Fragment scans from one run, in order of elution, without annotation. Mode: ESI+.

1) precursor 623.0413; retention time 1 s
331.953:84 393.971:155 413.974:122 415.971:151 455.987:173 475.994:213 477.989:377 540.004:999 541.013:115 558.016:351

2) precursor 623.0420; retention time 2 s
351.960:68 393.971:147 413.976:119 415.973:143 455.988:169 475.996:175 477.990:381 540.006:999 541.006:145 558.018:335

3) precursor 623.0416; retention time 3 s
393.969:113 413.978:83 415.973:100 455.988:132 475.994:150 477.990:289 540.007:777 541.007:81 558.018:252 623.033:999

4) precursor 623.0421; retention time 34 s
331.954:68 393.969:162 413.978:111 415.974:119 455.990:160 475.995:215 477.989:384 540.006:999 541.007:154 558.016:301

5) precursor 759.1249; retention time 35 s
121.064:348 122.068:33 138.090:170 622.029:999 623.027:112

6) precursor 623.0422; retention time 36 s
331.955:115 393.970:190 413.976:100 415.972:142 455.985:178 475.994:199 477.991:390 540.006:999 541.010:130 558.016:331

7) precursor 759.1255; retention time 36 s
121.064:342 138.092:175 622.030:999 623.031:209 624.044:44

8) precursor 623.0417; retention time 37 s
331.954:92 393.971:184 413.974:93 415.973:169 455.988:193 475.992:203 477.990:388 540.006:999 541.011:143 558.018:367

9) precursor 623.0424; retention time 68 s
331.953:76 393.969:189 413.975:112 415.974:77 455.989:159 475.995:249 477.990:346 540.007:999 541.010:143 558.018:377

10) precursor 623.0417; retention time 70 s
351.960:69 393.968:164 413.976:125 415.973:153 455.986:146 475.995:214 477.991:386 540.006:999 541.012:105 558.017:365

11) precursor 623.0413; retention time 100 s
351.959:83 393.969:116 413.977:81 415.973:151 455.987:205 475.997:216 477.990:372 540.006:999 541.007:109 558.015:309

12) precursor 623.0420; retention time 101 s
289.945:70 393.972:211 413.977:80 415.973:67 455.987:173 475.995:191 477.991:385 540.006:999 541.008:107 558.018:283

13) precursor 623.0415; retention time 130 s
393.969:219 395.969:54 413.974:109 415.974:107 455.988:176 475.994:156 477.989:451 540.008:999 541.010:115 558.017:292

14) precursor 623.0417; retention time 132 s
331.952:85 393.970:174 413.976:118 415.972:128 455.988:167 475.997:160 477.989:370 540.007:999 541.007:111 558.016:300

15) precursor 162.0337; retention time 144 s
56.966:44 89.038:176 90.039:46 107.049:87 116.049:454 134.061:100 144.044:999 145.050:107 146.059:44 148.040:118

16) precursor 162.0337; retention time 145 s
56.965:47 79.053:60 80.943:43 89.039:115 107.047:82 116.049:396 133.052:118 134.062:101 144.045:999 148.037:47

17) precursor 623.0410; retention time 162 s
331.953:130 393.970:268 413.976:129 415.973:107 455.988:152 475.995:212 477.989:406 540.007:999 541.006:120 558.017:323

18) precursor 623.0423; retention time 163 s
351.959:78 393.971:140 413.977:69 415.977:84 455.988:176 475.990:170 477.990:340 540.006:999 541.007:124 558.016:352

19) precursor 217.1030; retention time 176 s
84.958:143 91.052:120 103.053:130 115.053:131 117.067:121 128.050:92 130.067:156 143.072:405 144.080:999 155.061:108

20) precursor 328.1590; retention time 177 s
177.079:266 192.102:999 193.105:151

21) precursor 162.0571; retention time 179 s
79.053:116 89.038:999 90.044:139 92.050:171 100.016:92 106.067:86 116.049:902 117.057:281 134.059:93 144.047:294

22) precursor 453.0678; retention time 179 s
86.094:79 162.054:211 202.016:119 220.030:134 238.041:193 246.010:589 264.018:528 273.027:125 282.029:999 300.037:151

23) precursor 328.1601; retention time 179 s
144.044:151 162.054:709 177.079:311 192.103:999 193.106:92 202.018:180 220.027:103 236.025:84 264.019:165 282.031:188

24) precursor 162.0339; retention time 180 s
89.039:371 104.048:86 107.054:101 116.050:999 117.034:63 117.055:236 134.060:197 144.044:465 145.049:88 148.009:93

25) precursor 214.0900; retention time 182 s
84.957:51 115.054:54 128.058:50 130.066:50 143.071:51 154.065:393 155.067:97 167.073:555 168.081:999 169.085:160

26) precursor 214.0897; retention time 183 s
84.959:55 115.054:88 128.051:60 130.065:79 144.081:53 154.065:282 155.068:87 167.073:771 168.080:999 169.084:142

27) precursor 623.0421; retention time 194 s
331.953:89 393.970:185 413.978:117 415.970:90 455.988:165 475.997:170 477.990:339 540.005:999 541.014:94 558.017:370

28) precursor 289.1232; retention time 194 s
118.064:79 144.081:108 155.073:91 168.078:128 170.097:999 171.102:74 180.083:187 216.103:80 223.087:76 226.087:126

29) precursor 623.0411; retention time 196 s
393.971:130 413.976:95 415.976:115 455.986:126 475.993:172 477.989:273 540.007:876 541.010:96 558.018:219 623.032:999

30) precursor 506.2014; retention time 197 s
119.071:322 136.075:440 252.102:161 254.119:279 269.129:765 298.106:351 315.133:999 316.135:316 437.237:143 478.197:277

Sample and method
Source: Homo sapiens
Instrument: maXis
Preparation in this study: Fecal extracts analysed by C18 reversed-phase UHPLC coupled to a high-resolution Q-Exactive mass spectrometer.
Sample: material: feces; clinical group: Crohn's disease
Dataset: IBD Severity Part 2 Human Samples
MassIVE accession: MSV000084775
